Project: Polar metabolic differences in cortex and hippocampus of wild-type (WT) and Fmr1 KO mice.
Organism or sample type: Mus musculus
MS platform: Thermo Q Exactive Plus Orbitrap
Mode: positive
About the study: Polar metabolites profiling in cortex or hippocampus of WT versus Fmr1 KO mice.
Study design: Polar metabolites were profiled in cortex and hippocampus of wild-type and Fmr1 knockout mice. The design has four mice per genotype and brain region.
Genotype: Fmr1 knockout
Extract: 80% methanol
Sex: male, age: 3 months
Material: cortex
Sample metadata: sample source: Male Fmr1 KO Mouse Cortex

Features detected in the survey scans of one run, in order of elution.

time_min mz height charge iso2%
12.82 884.785 3.6e5 - -
12.91 884.418 2.0e5 - -
12.94 829.213 1.3e5 - -
12.99 934.163 2.2e5 - -
13.01 799.938 1.4e5 - -
13.03 884.838 3.8e5 - -
13.03 668.014 1.3e5 - -
13.06 709.954 2.2e5 - -
13.08 988.819 4.0e5 - -
13.11 932.886 1.2e5 - -
13.11 667.895 1.2e5 - -
13.13 933.552 3.4e5 - -
13.13 989.055 1.6e5 - -
13.16 175.111 4.5e5 - -
13.16 175.113 3.5e5 - -
13.16 668.132 1.7e5 - -
13.16 175.105 1.2e5 - -
13.18 386.206 4.2e5 - -
13.18 705.054 1.5e5 - -
13.18 175.143 1.2e5 - -
13.18 175.132 1.1e5 - -
13.20 988.348 3.0e5 - -
13.20 738.005 1.5e5 - -
13.23 197.101 5.2e5 - -
13.23 219.109 5.2e5 - -
13.23 988.996 2.5e5 - -
13.23 739.964 1.3e5 - -
13.23 179.090 1.3e5 - -
13.23 738.072 1.2e5 - -
13.23 182.165 7.4e4 - -
13.25 988.760 5.1e5 - -
13.25 219.083 2.1e5 - -
13.25 840.548 1.9e5 - -
13.25 692.006 1.3e5 - -
13.25 883.579 1.2e5 - -
13.25 112.087 9.9e4 - -
13.25 213.075 9.7e4 - -
13.25 171.100 7.3e4 - -
13.25 159.096 7.3e4 - -
13.25 932.833 7.2e4 - -
13.28 934.052 2.7e5 - -
13.28 884.420 1.8e5 - -
13.28 157.108 1.4e5 - -
13.28 175.106 9.6e4 - -
13.28 215.223 8.8e4 - -
13.30 933.997 3.6e5 - -
13.30 884.524 3.0e5 - -
13.30 756.946 1.5e5 - -
13.30 122.076 1.2e5 - -
13.30 114.103 9.4e4 - -
13.35 934.107 2.7e5 - -
13.35 933.442 2.7e5 - -
13.35 932.771 1.2e5 - -
13.35 800.476 9.8e4 - -
13.37 884.999 1.2e5 - -
13.37 175.131 8.8e4 - -
13.37 158.165 7.9e4 - -
13.40 933.496 2.9e5 - -
13.40 884.947 1.3e5 - -
13.42 260.171 1.8e5 - -
13.42 840.650 1.3e5 - -
13.42 709.765 1.0e5 - -
13.42 89.071 7.1e4 - -
13.42 757.013 6.4e4 - -
13.42 137.046 5.5e4 - -
13.45 989.056 2.1e5 - -
13.47 160.076 3.4e5 - -
13.47 884.893 2.2e5 - -
13.47 668.073 1.4e5 - -
13.47 840.699 1.2e5 - -
13.47 987.878 8.5e4 - -
13.47 142.086 6.4e4 - -
13.52 987.526 1.2e5 - -
13.52 737.939 1.1e5 - -
13.52 934.885 9.4e4 - -
13.52 883.837 6.3e4 - -
13.57 840.397 9.1e4 - -
13.57 279.101 5.8e4 - -
13.62 419.315 2.9e5 - -
13.62 115.087 8.1e4 - -
13.64 934.219 1.3e5 - -
13.64 932.942 1.0e5 - -
13.64 883.578 6.1e4 - -
13.66 932.887 6.9e4 2 -
13.66 118.091 5.2e4 - -
13.66 193.122 5.2e4 - -
13.66 114.055 5.0e4 - -
13.66 146.081 4.8e4 - -
13.69 149.060 5.8e4 - -
13.71 884.840 2.1e5 - -
13.71 309.094 7.0e4 - -
13.74 932.722 9.2e4 - -
13.74 102.055 6.6e4 - -
13.74 314.269 5.0e4 - -
13.76 884.629 3.0e5 - -
13.76 99.092 5.7e4 - -
13.81 215.154 3.9e5 - -
13.81 158.083 9.1e4 - -
13.81 739.833 5.6e4 - -
13.83 840.649 1.6e5 - -
13.83 884.945 1.5e5 - -
13.83 987.642 6.8e4 - -
13.86 988.288 1.0e5 - -
13.86 932.831 8.9e4 - -
13.86 111.117 6.6e4 - -
13.86 72.045 6.0e4 - -
13.86 203.007 6.0e4 - -
13.86 157.134 5.0e4 - -
13.88 212.084 4.5e4 - -
13.91 156.138 4.9e4 - -
13.93 738.006 6.8e4 - -
13.96 110.060 5.6e4 - -
13.98 883.680 1.0e5 - -
14.00 715.837 6.8e4 - -
14.00 176.961 5.6e4 - -
14.00 810.875 5.6e4 - -
14.03 716.597 2.4e5 - -
14.03 934.164 1.5e5 - -
14.03 989.055 1.5e5 - -
14.03 419.315 1.2e5 - -
14.03 125.107 5.4e4 - -
14.03 86.006 4.8e4 - -
14.05 932.885 1.4e5 - -
14.05 762.634 1.3e5 - -
14.05 813.077 9.8e4 - -
14.05 934.886 7.6e4 - -
14.05 761.757 6.1e4 - -
14.05 83.050 4.8e4 - -
14.08 761.259 4.0e5 - -
14.08 761.509 3.6e5 1 -
14.08 761.446 3.4e5 - -
14.08 761.384 3.4e5 - -
14.08 761.196 3.4e5 - -
14.08 716.656 2.1e5 - -
14.08 716.539 2.1e5 - -
14.08 716.479 2.0e5 - -
14.08 884.471 1.3e5 - -
14.08 716.773 1.2e5 - -
14.10 812.010 3.6e5 1 -
14.10 761.134 3.0e5 - -
14.10 761.072 1.8e5 2 -
14.10 811.809 1.7e5 3 -
14.10 764.137 1.3e5 - -
14.10 204.226 5.7e4 - -
14.10 113.071 5.4e4 - -
14.10 72.045 5.0e4 - -
14.10 159.149 5.0e4 - -
14.13 869.938 2.2e5 - -
14.15 811.876 3.9e5 - -
14.15 811.942 3.3e5 1 -
14.15 812.209 2.1e5 1 -
14.15 870.008 1.8e5 - -
14.15 762.385 1.7e5 - -
14.15 869.865 1.5e5 - -
14.15 869.795 1.4e5 - -
14.15 762.198 1.0e5 - -
14.15 760.195 9.3e4 - -
14.15 761.008 8.7e4 - -
14.18 813.277 1.7e5 - -
14.18 812.276 1.5e5 - -
14.18 813.145 1.5e5 - -
14.18 762.259 1.1e5 - -
14.18 840.449 1.0e5 - -
14.18 871.224 7.9e4 - -
14.20 761.321 3.5e5 1 -
14.20 812.076 2.9e5 - -
14.20 811.742 1.0e5 - -
14.20 676.953 7.9e4 - -
14.22 676.898 7.2e4 - -
14.22 111.117 4.8e4 - -
14.25 884.682 2.5e5 - -
14.25 762.572 7.1e4 - -
14.25 715.934 5.8e4 - -
14.25 120.081 5.1e4 - -
14.30 870.079 7.4e4 - -
14.30 158.083 5.4e4 - -
14.30 157.134 4.6e4 - -
14.32 187.096 4.3e4 - -
14.35 988.937 2.5e5 - -
14.35 932.831 7.6e4 - -
14.35 738.007 6.4e4 - -
14.37 933.997 2.5e5 - -
14.39 840.549 1.0e5 - -
14.39 75.056 4.8e4 - -
14.42 933.551 2.6e5 - -
14.42 987.642 9.3e4 - -
14.44 988.288 8.3e4 - -
14.44 84.012 3.9e4 - -
14.49 127.087 5.0e4 - -
14.49 118.091 4.8e4 - -
14.49 100.025 4.4e4 - -
14.49 86.006 4.1e4 - -
14.49 160.170 3.8e4 - -
14.49 652.256 3.7e4 - -
14.49 122.071 3.6e4 - -
14.52 932.777 8.9e4 - -
14.52 188.130 4.9e4 - -
14.54 884.998 8.8e4 - -
14.56 137.046 5.4e4 - -
14.56 95.050 5.2e4 - -
